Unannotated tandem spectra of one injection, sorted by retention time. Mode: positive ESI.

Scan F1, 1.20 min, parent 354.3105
59.0629 <33.4>; 88.1131 <64.0>; 109.0990 <5.0>; 167.1014 <2.5>; 175.1376 <5.7>; 183.1340 <2.6>; 210.1239 <4.9>; 235.1157 <2.9>;
249.2309 <3.0>; 253.1495 <8.8>; 271.9415 <3.2>; 294.2073 <7.4>; 295.1498 <3.3>; 296.1460 <2.5>; 319.2598 <2.6>; 337.2291 <6.2>;
337.2763 <27.3>; 354.3068 <100.0>

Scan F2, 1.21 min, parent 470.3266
67.0597 <0.6>; 88.1129 <1.3>; 102.1277 <0.8>; 113.0609 <3.7>; 117.0798 <0.8>; 133.1048 <0.6>; 247.1374 <2.1>; 300.2810 <1.2>;
327.1620 <0.6>; 411.2471 <29.2>; 453.2065 <0.8>; 453.2256 <2.3>; 453.2464 <2.3>; 453.3405 <1.5>; 470.3244 <100.0>

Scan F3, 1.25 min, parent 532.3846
89.0589 <1.3>; 121.0681 <1.5>; 133.0856 <3.1>; 147.0790 <1.1>; 165.0904 <3.0>; 177.1089 <1.6>; 209.1254 <0.8>; 233.1932 <2.8>;
277.2174 <5.1>; 321.2414 <3.3>; 403.2365 <6.7>; 435.3654 <1.4>; 452.3914 <1.1>; 473.2042 <1.1>; 489.2590 <0.8>; 515.3596 <28.8>;
530.7283 <1.0>; 532.3828 <100.0>

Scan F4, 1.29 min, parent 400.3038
57.0737 <5.9>; 88.1131 <51.2>; 121.0700 <6.0>; 147.0815 <7.8>; 199.0724 <9.0>; 200.0780 <16.8>; 267.2637 <7.5>; 271.1541 <100.0>;
299.1641 <15.8>; 300.1679 <36.4>; 303.2815 <14.3>; 318.1215 <7.3>; 318.1310 <6.5>; 337.3070 <11.8>; 340.2762 <14.4>; 347.3412 <6.8>;
365.2979 <8.6>; 383.2802 <96.6>

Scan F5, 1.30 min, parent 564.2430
119.0821 <1.0>; 133.0614 <5.9>; 133.0725 <3.0>; 179.9861 <1.9>; 192.9568 <1.9>; 279.1128 <4.7>; 286.2318 <1.6>; 286.2713 <2.4>;
367.1914 <12.0>; 413.1975 <15.1>; 459.2051 <3.0>; 503.1859 <47.4>; 503.3018 <1.0>; 521.2128 <5.3>; 529.8843 <3.2>; 547.2755 <15.2>;
547.3310 <7.6>; 564.2426 <100.0>

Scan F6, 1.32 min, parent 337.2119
59.0630 <100.0>; 149.0583 <2.8>; 175.1178 <2.9>; 215.1154 <3.2>; 215.1416 <5.6>; 253.1774 <2.7>; 254.1548 <3.1>; 255.1479 <3.5>;
279.0854 <2.4>; 279.0985 <3.9>; 337.2133 <83.4>

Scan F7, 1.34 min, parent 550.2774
119.0853 <24.7>; 265.1072 <4.3>; 272.2568 <14.4>; 272.2931 <5.1>; 284.2430 <4.4>; 365.3126 <2.5>; 387.2851 <2.6>; 399.1970 <2.6>;
409.2680 <2.7>; 447.2328 <2.8>; 507.2382 <4.0>; 533.2567 <100.0>; 550.2802 <71.9>

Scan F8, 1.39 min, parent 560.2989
59.0627 <37.4>; 71.0609 <0.9>; 397.2937 <1.4>; 434.9439 <1.5>; 438.1598 <2.3>; 524.0443 <3.3>; 525.4216 <1.7>; 542.3701 <1.7>;
560.3000 <100.0>

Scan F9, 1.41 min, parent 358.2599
193.1224 <14.8>; 207.1322 <6.5>; 221.1175 <15.7>; 229.0390 <6.8>; 239.1283 <7.0>; 253.1431 <21.8>; 256.9630 <52.9>; 281.2111 <38.0>;
285.2397 <14.7>; 300.2823 <7.5>; 309.2065 <77.2>; 317.1789 <8.5>; 323.2640 <7.4>; 323.2952 <7.7>; 341.0934 <100.0>; 341.2668 <11.3>;
341.3112 <14.2>; 341.3513 <11.4>

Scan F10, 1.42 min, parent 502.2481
133.0842 <1.9>; 177.1106 <1.0>; 247.2042 <1.6>; 253.0732 <2.8>; 269.0671 <2.0>; 269.2245 <1.0>; 291.2291 <3.7>; 317.0358 <2.1>;
325.1295 <1.2>; 334.0588 <2.3>; 359.2009 <5.7>; 359.2238 <1.4>; 361.2734 <16.9>; 446.1895 <7.3>; 484.2850 <3.9>; 485.3449 <19.9>;
500.7322 <1.1>; 502.2504 <100.0>

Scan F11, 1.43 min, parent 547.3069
59.0628 <29.4>; 89.0611 <3.9>; 121.0653 <5.5>; 133.0840 <8.1>; 165.0896 <3.8>; 184.0717 <32.9>; 185.0755 <5.7>; 248.2085 <6.2>;
291.2267 <3.7>; 292.2365 <10.3>; 336.2694 <5.6>; 403.2358 <6.4>; 404.2399 <10.8>; 502.2480 <7.5>; 529.3538 <4.8>; 529.3920 <7.2>;
530.3758 <100.0>; 545.5704 <5.1>

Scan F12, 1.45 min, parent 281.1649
107.0869 <2.0>; 121.0260 <2.4>; 122.0293 <3.4>; 123.0352 <3.2>; 127.0849 <2.3>; 149.0224 <57.1>; 150.0249 <90.2>; 151.0267 <100.0>;
155.1021 <2.5>; 205.0858 <4.3>; 206.0894 <7.8>; 207.0915 <24.3>; 239.1509 <2.3>; 281.1623 <37.2>

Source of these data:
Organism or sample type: Mus musculus
Material: dorsal root ganglia
Strain: C57BL/6
Treatment: high-fat diet
Time: 24 weeks of age
Dataset: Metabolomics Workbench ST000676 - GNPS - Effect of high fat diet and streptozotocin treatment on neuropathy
